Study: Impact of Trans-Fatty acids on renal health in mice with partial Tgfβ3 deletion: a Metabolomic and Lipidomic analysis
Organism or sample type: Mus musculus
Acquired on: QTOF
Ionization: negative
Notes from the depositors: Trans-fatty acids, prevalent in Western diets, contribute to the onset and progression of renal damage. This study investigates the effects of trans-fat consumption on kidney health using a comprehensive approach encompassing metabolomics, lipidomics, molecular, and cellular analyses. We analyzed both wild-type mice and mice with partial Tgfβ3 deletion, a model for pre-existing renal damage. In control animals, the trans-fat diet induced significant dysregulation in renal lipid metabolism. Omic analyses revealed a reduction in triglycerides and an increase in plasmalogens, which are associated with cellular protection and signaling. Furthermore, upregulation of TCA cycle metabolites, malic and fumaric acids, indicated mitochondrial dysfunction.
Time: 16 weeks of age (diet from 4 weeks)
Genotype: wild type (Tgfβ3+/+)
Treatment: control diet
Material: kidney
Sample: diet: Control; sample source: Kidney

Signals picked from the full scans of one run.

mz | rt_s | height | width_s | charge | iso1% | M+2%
143.937 | 1249 | 1.5e3 | 24 | - | - | -
730.050 | 1249 | 1.1e3 | 115 | - | - | -
814.099 | 1250 | 1.4e3 | 416 | - | - | -
1201.187 | 1251 | 1.5e3 | 167 | - | - | -
1176.161 | 1252 | 1.9e3 | 161 | - | - | -
1190.160 | 1253 | 1.7e3 | 146 | - | - | -
236.949 | 1253 | 1.3e3 | 31 | - | - | -
954.104 | 1253 | 1.1e3 | 216 | - | - | -
426.891 | 1254 | 1.1e3 | 166 | - | - | -
336.877 | 1255 | 1.7e3 | 7 | - | - | -
444.017 | 1256 | 1.1e3 | 16 | - | - | -
1174.165 | 1257 | 1.6e3 | 190 | - | - | -
291.884 | 1257 | 1.2e3 | 31 | - | - | -
722.668 | 1259 | 1.3e3 | 13 | - | - | -
144.869 | 1260 | 1.3e3 | 12 | - | - | -
350.865 | 1260 | 1.1e3 | 8 | - | - | -
131.996 | 1260 | 1.0e3 | 8 | - | - | -
68.996 | 1261 | 1.2e3 | 48 | - | - | -
620.780 | 1261 | 1.1e3 | 36 | - | - | -
70.999 | 1261 | 1.0e3 | 20 | - | - | -
362.942 | 1261 | 9.9e2 | 47 | - | - | -
746.045 | 1262 | 1.1e3 | 264 | - | - | -
128.932 | 1262 | 9.8e2 | 24 | - | - | -
144.922 | 1262 | 9.6e2 | 25 | - | - | -
180.916 | 1265 | 1.9e3 | 69 | - | - | -
1185.193 | 1265 | 1.7e3 | 168 | - | - | -
160.976 | 1265 | 1.3e3 | 11 | - | - | -
1178.155 | 1265 | 1.2e3 | 150 | - | - | -
221.025 | 1265 | 1.1e3 | 73 | - | - | -
480.880 | 1265 | 1.1e3 | 69 | - | - | -
61.989 | 1266 | 9.7e2 | 12 | - | - | -
207.921 | 1267 | 1.2e3 | 41 | - | - | -
239.905 | 1267 | 1.1e3 | 67 | - | - | -
306.912 | 1267 | 1.0e3 | 11 | - | - | -
250.984 | 1267 | 1.0e3 | 30 | - | - | -
213.916 | 1268 | 1.3e3 | 290 | - | - | -
367.904 | 1268 | 1.1e3 | 22 | - | - | -
151.894 | 1269 | 1.1e3 | 63 | - | - | -
254.987 | 1269 | 9.7e2 | 24 | - | - | -
149.908 | 1270 | 1.1e3 | 44 | - | - | -
258.982 | 1270 | 1.0e3 | 24 | - | - | -
880.085 | 1270 | 1.0e3 | 150 | - | - | -
1202.185 | 1272 | 1.1e3 | 139 | - | - | -
1036.993 | 1272 | 1.1e3 | 239 | - | - | -
219.967 | 1273 | 2.4e3 | 404 | - | - | -
152.899 | 1273 | 1.6e3 | 34 | - | - | -
96.939 | 1273 | 1.2e3 | 72 | - | - | -
97.946 | 1273 | 1.1e3 | 67 | - | - | -
236.948 | 1274 | 1.3e3 | 137 | - | - | -
952.107 | 1274 | 1.3e3 | 283 | 1 | 58 | -
1192.157 | 1274 | 1.2e3 | 122 | - | - | -
1250.180 | 1275 | 1.8e3 | 129 | 1 | 76 | -
336.869 | 1275 | 1.6e3 | 6 | - | - | -
236.928 | 1275 | 9.7e2 | 14 | - | - | -
1249.183 | 1276 | 1.4e3 | 141 | - | - | -
1258.210 | 1276 | 1.3e3 | 149 | 1 | 114 | -
255.940 | 1277 | 1.2e3 | 28 | - | - | -
274.862 | 1278 | 1.2e3 | 20 | - | - | -
453.788 | 1278 | 1.1e3 | 12 | - | - | -
330.895 | 1278 | 1.1e3 | 37 | - | - | -
480.814 | 1278 | 1.0e3 | 37 | - | - | -
342.849 | 1279 | 1.1e3 | 31 | - | - | -
806.065 | 1279 | 1.0e3 | 29 | - | - | -
416.850 | 1279 | 9.8e2 | 9 | - | - | -
188.947 | 1280 | 1.9e3 | 89 | - | - | -
303.862 | 1280 | 1.3e3 | 171 | - | - | -
1264.180 | 1281 | 1.2e3 | 146 | - | - | -
201.894 | 1281 | 1.1e3 | 25 | - | - | -
371.003 | 1281 | 1.0e3 | 87 | - | - | -
612.964 | 1281 | 9.6e2 | 12 | - | - | -
328.981 | 1282 | 1.2e3 | 14 | - | - | -
267.934 | 1282 | 1.1e3 | 15 | - | - | -
476.830 | 1282 | 1.0e3 | 15 | - | - | -
336.860 | 1283 | 2.0e3 | 11 | - | - | -
336.877 | 1283 | 1.6e3 | 11 | - | - | -
219.951 | 1283 | 1.2e3 | 28 | - | - | -
524.982 | 1283 | 1.1e3 | 10 | - | - | -
329.959 | 1284 | 1.1e3 | 35 | - | - | -
768.711 | 1285 | 1.2e3 | 23 | - | - | -
1252.175 | 1285 | 1.1e3 | 96 | - | - | -
162.933 | 1285 | 1.0e3 | 41 | - | - | -
191.001 | 1285 | 9.7e2 | 21 | - | - | -
128.932 | 1286 | 1.2e3 | 28 | - | - | -
291.884 | 1287 | 1.2e3 | 21 | - | - | -
465.920 | 1287 | 1.1e3 | 250 | - | - | -
224.966 | 1287 | 1.1e3 | 13 | - | - | -
150.962 | 1287 | 1.1e3 | 56 | - | - | -
340.203 | 1287 | 9.9e2 | 18 | - | - | -
321.895 | 1287 | 9.8e2 | 21 | - | - | -
147.964 | 1288 | 3.1e3 | 211 | - | - | -
253.919 | 1288 | 2.6e3 | 294 | - | - | -
222.951 | 1288 | 1.1e3 | 10 | - | - | -
258.982 | 1289 | 1.1e3 | 20 | - | - | -
281.952 | 1290 | 1.0e3 | 53 | - | - | -
131.996 | 1290 | 9.7e2 | 17 | - | - | -
413.002 | 1292 | 1.2e3 | 8 | - | - | -
236.929 | 1292 | 1.2e3 | 6 | - | - | -
518.036 | 1292 | 9.9e2 | 15 | - | - | -
116.986 | 1293 | 1.2e3 | 7 | - | - | -
550.799 | 1293 | 9.9e2 | 27 | - | - | -
191.951 | 1294 | 3.4e3 | 605 | - | - | -
325.905 | 1294 | 1.1e3 | 8 | - | - | -
257.919 | 1294 | 9.6e2 | 10 | - | - | -
336.868 | 1295 | 2.1e3 | 16 | - | - | -
398.883 | 1295 | 1.0e3 | 75 | - | - | -
178.954 | 1296 | 9.8e2 | 9 | - | - | -
188.933 | 1297 | 1.9e3 | 93 | - | - | -
254.987 | 1297 | 1.4e3 | 19 | - | - | -
444.016 | 1297 | 1.2e3 | 54 | - | - | -
191.931 | 1298 | 1.4e3 | 95 | - | - | -
123.878 | 1298 | 1.1e3 | 62 | - | - | -
144.869 | 1298 | 1.0e3 | 20 | - | - | -
255.942 | 1298 | 9.9e2 | 25 | - | - | -
88.933 | 1298 | 9.9e2 | 9 | - | - | -
267.934 | 1299 | 1.0e3 | 14 | - | - | -
310.860 | 1299 | 1.0e3 | 52 | - | - | -
340.985 | 1300 | 1.6e3 | 323 | - | - | -
121.030 | 1300 | 1.3e3 | 119 | - | - | -
494.876 | 1300 | 1.2e3 | 189 | - | - | -
912.557 | 1300 | 1.1e3 | 6 | - | - | -
392.884 | 1300 | 1.0e3 | 34 | - | - | -
845.949 | 1300 | 9.9e2 | 9 | - | - | -
902.529 | 1300 | 9.9e2 | 7 | - | - | -
372.900 | 1300 | 9.8e2 | 31 | - | - | -
926.536 | 1301 | 1.4e3 | 6 | - | - | -
117.936 | 1301 | 1.4e3 | 222 | - | - | -
916.506 | 1301 | 1.3e3 | 8 | 1 | 81 | -
1260.208 | 1302 | 1.5e3 | 154 | - | - | -
296.991 | 1302 | 1.5e3 | 259 | - | - | -
1100.148 | 1303 | 9.6e2 | 19 | - | - | -
336.863 | 1305 | 2.2e3 | 10 | - | - | -
1274.206 | 1305 | 1.6e3 | 155 | - | - | -
1272.208 | 1305 | 1.5e3 | 152 | - | - | -
1248.185 | 1305 | 1.4e3 | 135 | - | - | -
139.891 | 1305 | 1.4e3 | 117 | - | - | -
144.923 | 1305 | 9.6e2 | 11 | - | - | -
740.081 | 1306 | 1.6e3 | 359 | - | - | -
418.848 | 1307 | 1.3e3 | 26 | - | - | -
144.870 | 1307 | 1.2e3 | 9 | - | - | -
367.903 | 1307 | 1.0e3 | 45 | - | - | -
200.986 | 1309 | 1.1e3 | 14 | - | - | -
480.814 | 1309 | 9.8e2 | 30 | - | - | -
336.877 | 1311 | 1.8e3 | 9 | - | - | -
152.900 | 1311 | 1.6e3 | 97 | - | - | -
276.897 | 1311 | 1.1e3 | 13 | - | - | -
336.859 | 1312 | 2.2e3 | 9 | - | - | -
291.885 | 1312 | 1.3e3 | 21 | - | - | -
136.863 | 1312 | 1.3e3 | 45 | - | - | -
608.805 | 1313 | 9.6e2 | 12 | - | - | -
116.986 | 1313 | 9.6e2 | 21 | - | - | -
178.991 | 1314 | 1.2e3 | 46 | - | - | -
222.950 | 1315 | 1.6e3 | 114 | - | - | -
257.919 | 1315 | 1.0e3 | 27 | - | - | -
455.792 | 1316 | 1.3e3 | 181 | - | - | -
162.933 | 1316 | 9.8e2 | 12 | - | - | -
666.064 | 1317 | 1.4e3 | 392 | - | - | -
306.860 | 1317 | 1.3e3 | 248 | - | - | -
1261.207 | 1317 | 1.2e3 | 99 | - | - | -
144.923 | 1317 | 9.7e2 | 13 | - | - | -
270.976 | 1318 | 1.1e3 | 24 | - | - | -
321.894 | 1318 | 1.1e3 | 17 | - | - | -
310.859 | 1319 | 1.1e3 | 77 | - | - | -
404.858 | 1319 | 1.1e3 | 23 | - | - | -
500.977 | 1320 | 1.0e3 | 15 | - | - | -
880.085 | 1320 | 1.0e3 | 79 | - | - | -
217.952 | 1320 | 9.8e2 | 8 | - | - | -
1273.208 | 1322 | 1.6e3 | 156 | - | - | -
330.896 | 1323 | 1.2e3 | 45 | - | - | -
336.866 | 1324 | 2.4e3 | 11 | - | - | -
954.104 | 1325 | 1.1e3 | 38 | - | - | -
266.151 | 1325 | 9.8e2 | 15 | - | - | -
589.763 | 1325 | 9.7e2 | 15 | - | - | -
1323.201 | 1325 | 9.6e2 | 12 | - | - | -
57.961 | 1327 | 1.3e3 | 205 | - | - | -
178.951 | 1327 | 1.3e3 | 127 | - | - | -
276.898 | 1327 | 1.1e3 | 8 | - | - | -
542.824 | 1327 | 1.0e3 | 23 | - | - | -
484.830 | 1327 | 9.8e2 | 9 | - | - | -
592.836 | 1327 | 9.7e2 | 16 | - | - | -
480.880 | 1328 | 1.2e3 | 135 | - | - | -
224.907 | 1328 | 1.2e3 | 21 | - | - | -
255.940 | 1328 | 1.1e3 | 45 | - | - | -
157.931 | 1329 | 1.2e3 | 115 | - | - | -
1275.206 | 1329 | 1.1e3 | 149 | 1 | 78 | -
344.863 | 1329 | 1.0e3 | 58 | - | - | -
166.923 | 1329 | 9.7e2 | 41 | - | - | -
233.946 | 1330 | 1.2e3 | 79 | - | - | -
444.016 | 1330 | 1.1e3 | 35 | - | - | -
1262.191 | 1331 | 1.2e3 | 130 | 1 | 89 | -
416.848 | 1331 | 1.1e3 | 41 | - | - | -
362.944 | 1331 | 9.6e2 | 22 | - | - | -
305.863 | 1332 | 2.2e3 | 128 | - | - | -
236.928 | 1332 | 1.2e3 | 18 | - | - | -
56.944 | 1332 | 1.2e3 | 10 | - | - | -
336.877 | 1333 | 2.5e3 | 29 | - | - | -
489.828 | 1333 | 1.2e3 | 214 | - | - | -
188.946 | 1334 | 1.7e3 | 37 | - | - | -
340.203 | 1334 | 1.1e3 | 9 | - | - | -
393.895 | 1334 | 1.1e3 | 71 | - | - | -
295.991 | 1335 | 1.8e3 | 324 | - | - | -
180.914 | 1336 | 1.5e3 | 10 | - | - | -
804.069 | 1336 | 1.2e3 | 242 | - | - | -
162.933 | 1336 | 1.2e3 | 45 | - | - | -
818.068 | 1336 | 1.0e3 | 26 | - | - | -
94.995 | 1337 | 1.3e3 | 84 | - | - | -
1049.934 | 1337 | 1.0e3 | 14 | - | - | -
618.782 | 1339 | 1.1e3 | 27 | - | - | -
236.928 | 1340 | 1.0e3 | 7 | - | - | -
745.045 | 1340 | 9.9e2 | 17 | - | - | -
281.953 | 1340 | 9.8e2 | 12 | - | - | -
231.989 | 1341 | 2.8e3 | 130 | - | - | -
160.976 | 1341 | 1.6e3 | 13 | - | - | -
92.903 | 1341 | 1.3e3 | 264 | - | - | -
250.983 | 1341 | 1.3e3 | 139 | - | - | -
1322.203 | 1341 | 1.3e3 | 38 | 1 | 98 | 104
1333.230 | 1341 | 1.2e3 | 102 | - | - | -
462.978 | 1341 | 1.0e3 | 54 | - | - | -
365.890 | 1342 | 1.1e3 | 48 | - | - | -
806.064 | 1342 | 1.1e3 | 24 | - | - | -
116.986 | 1343 | 1.5e3 | 10 | - | - | -
598.007 | 1343 | 1.1e3 | 47 | - | - | -
225.897 | 1343 | 1.1e3 | 12 | - | - | -
329.959 | 1343 | 1.0e3 | 37 | - | - | -
550.799 | 1343 | 1.0e3 | 141 | - | - | -
676.791 | 1343 | 1.0e3 | 37 | - | - | -
390.873 | 1343 | 9.7e2 | 9 | - | - | -
173.909 | 1344 | 1.0e3 | 12 | - | - | -
291.886 | 1344 | 1.0e3 | 13 | - | - | -
321.893 | 1345 | 1.2e3 | 35 | - | - | -
204.890 | 1345 | 9.6e2 | 36 | - | - | -
336.860 | 1346 | 3.1e3 | 32 | - | - | -
170.988 | 1346 | 1.7e3 | 126 | - | - | -
330.894 | 1346 | 1.2e3 | 39 | - | - | -
181.926 | 1346 | 1.2e3 | 27 | - | - | -
312.172 | 1346 | 1.1e3 | 38 | - | - | -
257.919 | 1347 | 1.1e3 | 24 | - | - | -
123.878 | 1348 | 1.2e3 | 47 | - | - | -
591.767 | 1349 | 1.1e3 | 21 | - | - | -
240.062 | 1349 | 9.6e2 | 9 | - | - | -
255.009 | 1350 | 1.1e3 | 43 | - | - | -
418.848 | 1350 | 1.0e3 | 14 | - | - | -
309.858 | 1351 | 1.7e3 | 690 | - | - | -
97.946 | 1351 | 1.1e3 | 28 | - | - | -
276.899 | 1351 | 1.1e3 | 16 | - | - | -
144.992 | 1352 | 3.4e3 | 83 | - | - | -
1115.989 | 1352 | 1.0e3 | 74 | - | - | -
233.947 | 1353 | 1.2e3 | 21 | - | - | -
1347.227 | 1353 | 9.7e2 | 130 | - | - | -
560.978 | 1354 | 1.1e3 | 44 | - | - | -
221.025 | 1354 | 1.1e3 | 13 | - | - | -
329.029 | 1354 | 9.7e2 | 26 | - | - | -
104.996 | 1355 | 1.5e3 | 60 | - | - | -
171.875 | 1355 | 1.3e3 | 107 | - | - | -
494.873 | 1355 | 1.2e3 | 104 | - | - | -
524.980 | 1356 | 1.1e3 | 16 | - | - | -
688.764 | 1356 | 1.0e3 | 16 | - | - | -
458.863 | 1356 | 1.0e3 | 7 | - | - | -
166.866 | 1356 | 9.7e2 | 27 | - | - | -
1346.227 | 1357 | 9.7e2 | 70 | - | - | -
248.884 | 1358 | 1.3e3 | 208 | - | - | -
412.998 | 1358 | 1.2e3 | 26 | - | - | -
460.988 | 1358 | 1.1e3 | 41 | - | - | -
308.906 | 1358 | 9.6e2 | 8 | - | - | -
444.973 | 1359 | 2.9e3 | 126 | - | - | -
336.864 | 1359 | 2.8e3 | 21 | - | - | -
339.875 | 1359 | 1.6e3 | 126 | - | - | -
154.992 | 1359 | 1.4e3 | 110 | - | - | -
474.980 | 1359 | 1.2e3 | 30 | - | - | -
157.931 | 1359 | 1.1e3 | 4 | - | - | -
404.976 | 1359 | 1.0e3 | 49 | - | - | -
378.981 | 1360 | 1.3e3 | 73 | - | - | -
134.988 | 1360 | 1.1e3 | 93 | - | - | -
372.973 | 1360 | 1.1e3 | 11 | - | - | -
244.985 | 1361 | 3.0e3 | 92 | - | - | -
304.983 | 1361 | 1.4e3 | 84 | - | - | -
342.850 | 1361 | 1.3e3 | 199 | - | - | -
595.966 | 1362 | 2.2e3 | 102 | - | - | -
216.871 | 1362 | 9.9e2 | 31 | - | - | -
328.982 | 1363 | 2.0e3 | 117 | - | - | -
258.982 | 1363 | 1.5e3 | 117 | - | - | -
233.929 | 1363 | 1.1e3 | 9 | - | - | -
404.856 | 1363 | 1.0e3 | 21 | - | - | -
325.905 | 1363 | 9.9e2 | 47 | - | - | -
462.977 | 1364 | 1.5e3 | 50 | - | - | -
474.839 | 1364 | 1.5e3 | 158 | - | - | -
660.973 | 1364 | 1.1e3 | 14 | - | - | -
229.917 | 1364 | 1.0e3 | 123 | - | - | -
562.969 | 1365 | 1.7e3 | 101 | - | - | -
473.284 | 1365 | 1.3e3 | 19 | - | - | -
270.979 | 1365 | 1.1e3 | 38 | - | - | -
762.951 | 1365 | 1.1e3 | 46 | - | - | -
276.900 | 1365 | 1.1e3 | 19 | - | - | -
354.980 | 1365 | 1.0e3 | 50 | - | - | -
191.001 | 1365 | 1.0e3 | 15 | - | - | -
394.976 | 1366 | 2.0e3 | 126 | - | - | -
218.985 | 1366 | 1.5e3 | 149 | - | - | -
70.999 | 1366 | 1.3e3 | 93 | - | - | -
174.997 | 1366 | 1.2e3 | 40 | - | - | -
56.964 | 1366 | 1.1e3 | 22 | - | - | -
474.192 | 1366 | 1.0e3 | 9 | - | - | -
224.908 | 1366 | 9.9e2 | 13 | - | - | -
168.990 | 1367 | 3.2e3 | 90 | - | - | -
626.970 | 1367 | 1.4e3 | 99 | - | - | -
576.973 | 1367 | 1.2e3 | 70 | - | - | -
173.909 | 1367 | 1.1e3 | 15 | - | - | -
510.982 | 1367 | 1.0e3 | 69 | - | - | -
794.621 | 1368 | 2.9e3 | 11 | 1 | 64 | -
612.965 | 1368 | 1.8e3 | 48 | - | - | -
152.898 | 1368 | 1.5e3 | 6 | - | - | -
662.962 | 1368 | 1.5e3 | 136 | - | - | -
610.974 | 1368 | 1.1e3 | 46 | - | - | -
492.970 | 1369 | 3.6e3 | 95 | - | - | -
712.958 | 1369 | 1.4e3 | 228 | - | - | -
254.986 | 1369 | 1.4e3 | 100 | - | - | -
524.976 | 1369 | 1.0e3 | 45 | - | - | -
466.826 | 1369 | 9.7e2 | 7 | - | - | -
172.991 | 1370 | 2.9e3 | 143 | - | - | -
542.967 | 1370 | 2.9e3 | 90 | - | - | -
676.966 | 1370 | 1.4e3 | 137 | - | - | -
512.973 | 1370 | 1.4e3 | 115 | - | - | -
500.976 | 1370 | 1.1e3 | 45 | - | - | -
100.953 | 1371 | 3.5e3 | 39 | - | - | -
344.979 | 1371 | 1.3e3 | 134 | - | - | -
278.987 | 1372 | 3.3e3 | 98 | - | - | -
645.963 | 1372 | 2.5e3 | 100 | - | - | -
110.978 | 1372 | 2.2e3 | 271 | - | - | -
550.973 | 1372 | 1.8e3 | 112 | - | - | -
297.827 | 1372 | 1.2e3 | 26 | - | - | -
1334.227 | 1372 | 1.1e3 | 119 | - | - | -
330.898 | 1372 | 1.1e3 | 9 | - | - | -
706.959 | 1372 | 1.1e3 | 35 | - | - | -
592.964 | 1373 | 2.2e3 | 128 | - | - | -
191.931 | 1373 | 1.9e3 | 115 | - | - | -
726.963 | 1373 | 1.2e3 | 298 | - | - | -
589.762 | 1373 | 1.1e3 | 18 | - | - | -
260.864 | 1373 | 9.9e2 | 13 | - | - | -
262.912 | 1374 | 9.7e2 | 23 | - | - | -
257.919 | 1375 | 1.1e3 | 23 | - | - | -
642.960 | 1376 | 1.8e3 | 245 | - | - | -
191.000 | 1376 | 9.8e2 | 12 | - | - | -
695.959 | 1377 | 3.0e3 | 122 | - | - | -
1348.226 | 1377 | 1.2e3 | 114 | 1 | 74 | -
171.875 | 1377 | 1.2e3 | 98 | - | - | -
184.920 | 1377 | 1.0e3 | 23 | - | - | -
181.992 | 1378 | 1.5e3 | 178 | - | - | -
624.963 | 1378 | 1.1e3 | 58 | - | - | -
670.029 | 1378 | 1.0e3 | 37 | - | - | -
744.050 | 1378 | 1.0e3 | 51 | - | - | -
604.800 | 1378 | 9.8e2 | 37 | - | - | -
148.950 | 1379 | 1.1e3 | 12 | - | - | -
236.928 | 1379 | 1.1e3 | 19 | - | - | -
804.068 | 1379 | 1.1e3 | 82 | - | - | -
398.887 | 1379 | 1.0e3 | 17 | - | - | -
301.932 | 1379 | 9.6e2 | 55 | - | - | -
204.890 | 1379 | 9.6e2 | 28 | - | - | -
201.892 | 1379 | 9.6e2 | 11 | - | - | -
962.136 | 1380 | 1.1e3 | 136 | - | - | -
600.970 | 1381 | 2.5e3 | 95 | - | - | -
700.962 | 1382 | 2.0e3 | 180 | - | - | -
256.934 | 1382 | 1.1e3 | 62 | - | - | -
439.889 | 1382 | 1.1e3 | 265 | - | - | -
202.938 | 1383 | 2.3e3 | 63 | - | - | -
674.956 | 1383 | 1.2e3 | 127 | - | - | -
416.847 | 1384 | 1.1e3 | 40 | - | - | -
384.862 | 1384 | 9.6e2 | 43 | - | - | -
650.966 | 1385 | 2.5e3 | 90 | - | - | -
624.798 | 1385 | 1.0e3 | 31 | - | - | -
392.882 | 1386 | 1.1e3 | 100 | - | - | -
151.895 | 1386 | 1.1e3 | 67 | - | - | -
233.942 | 1386 | 1.1e3 | 19 | - | - | -
233.946 | 1387 | 1.3e3 | 42 | - | - | -
556.814 | 1388 | 1.2e3 | 28 | - | - | -
267.934 | 1388 | 1.2e3 | 53 | - | - | -
745.955 | 1389 | 2.9e3 | 247 | - | - | -
772.948 | 1390 | 1.0e3 | 9 | - | - | -
148.948 | 1390 | 1.0e3 | 21 | - | - | -
681.960 | 1391 | 2.2e3 | 280 | - | - | -
474.839 | 1392 | 1.5e3 | 42 | - | - | -
367.902 | 1392 | 1.0e3 | 79 | - | - | -
178.952 | 1394 | 1.5e3 | 48 | - | - | -
144.923 | 1395 | 1.0e3 | 6 | - | - | -
178.992 | 1395 | 9.6e2 | 18 | - | - | -
255.010 | 1396 | 9.9e2 | 12 | - | - | -
362.946 | 1397 | 1.0e3 | 6 | - | - | -
1397.219 | 1398 | 1.0e3 | 12 | 1 | 104 | 100
276.898 | 1399 | 1.0e3 | 25 | - | - | -
191.001 | 1399 | 9.9e2 | 15 | - | - | -
219.966 | 1400 | 2.0e3 | 155 | - | - | -
521.991 | 1401 | 1.2e3 | 63 | - | - | -
336.860 | 1402 | 2.2e3 | 13 | - | - | -
321.892 | 1402 | 1.1e3 | 13 | - | - | -
398.882 | 1403 | 1.1e3 | 42 | - | - | -
724.952 | 1404 | 1.2e3 | 311 | - | - | -
274.863 | 1405 | 1.2e3 | 191 | - | - | -
473.283 | 1406 | 9.7e2 | 29 | - | - | -
371.900 | 1406 | 9.6e2 | 27 | - | - | -
336.866 | 1408 | 2.3e3 | 7 | - | - | -
178.977 | 1408 | 1.2e3 | 7 | - | - | -
225.916 | 1408 | 1.1e3 | 44 | - | - | -
262.911 | 1408 | 1.0e3 | 69 | - | - | -
